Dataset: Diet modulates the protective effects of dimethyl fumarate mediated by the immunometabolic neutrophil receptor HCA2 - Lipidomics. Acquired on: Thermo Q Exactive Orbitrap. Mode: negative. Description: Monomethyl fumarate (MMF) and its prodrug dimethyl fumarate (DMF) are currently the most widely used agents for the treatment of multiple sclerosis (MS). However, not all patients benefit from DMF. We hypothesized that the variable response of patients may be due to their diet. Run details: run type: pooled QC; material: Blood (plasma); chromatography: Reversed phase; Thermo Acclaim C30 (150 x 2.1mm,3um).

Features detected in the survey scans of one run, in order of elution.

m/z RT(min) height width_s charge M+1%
533.021 36.76 4.7e4 10 - -
1555.729 36.76 4.6e4 10 - -
600.855 36.76 4.4e4 22 - -
1303.766 36.76 3.6e4 14 - -
532.866 36.76 3.6e4 15 - -
668.843 36.76 3.5e4 43 - -
329.030 36.79 1.9e5 6 - -
351.012 36.79 1.0e5 5 - -
902.838 36.79 9.5e4 13 - -
1102.789 36.79 8.3e4 6 - -
560.903 36.79 8.3e4 10 - -
782.916 36.79 6.4e4 11 - -
419.000 36.79 6.2e4 5 - -
1188.803 36.79 5.7e4 11 - -
486.988 36.79 5.1e4 5 - -
1369.755 36.79 4.6e4 11 - -
694.864 36.82 2.6e5 4 - -
762.851 36.82 2.4e5 6 - -
626.876 36.82 2.2e5 6 - -
830.839 36.82 2.1e5 6 - -
558.888 36.82 1.6e5 4 - -
966.814 36.82 1.3e5 6 - -
766.862 36.82 1.0e5 15 - -
630.887 36.82 9.1e4 17 - -
834.850 36.82 8.8e4 14 - -
1034.801 36.82 8.4e4 6 - -
916.853 36.82 5.1e4 14 - -
714.928 36.82 4.4e4 11 - -
968.823 36.82 4.0e4 7 - -
698.874 36.84 1.1e5 15 - -
970.830 36.84 5.9e4 15 - -
780.878 36.84 5.5e4 15 - -
848.866 36.84 5.4e4 7 - -
644.903 36.84 4.3e4 7 - -
500.785 36.86 9.0e4 15 - -
498.785 36.86 6.5e4 8 - -
512.801 36.86 5.8e4 8 - -
469.782 36.88 1.3e5 7 - -
483.798 36.88 1.2e5 7 - -
660.711 36.88 4.7e4 7 - -
718.859 36.93 4.3e4 15 - -
650.872 36.96 4.1e4 18 - -
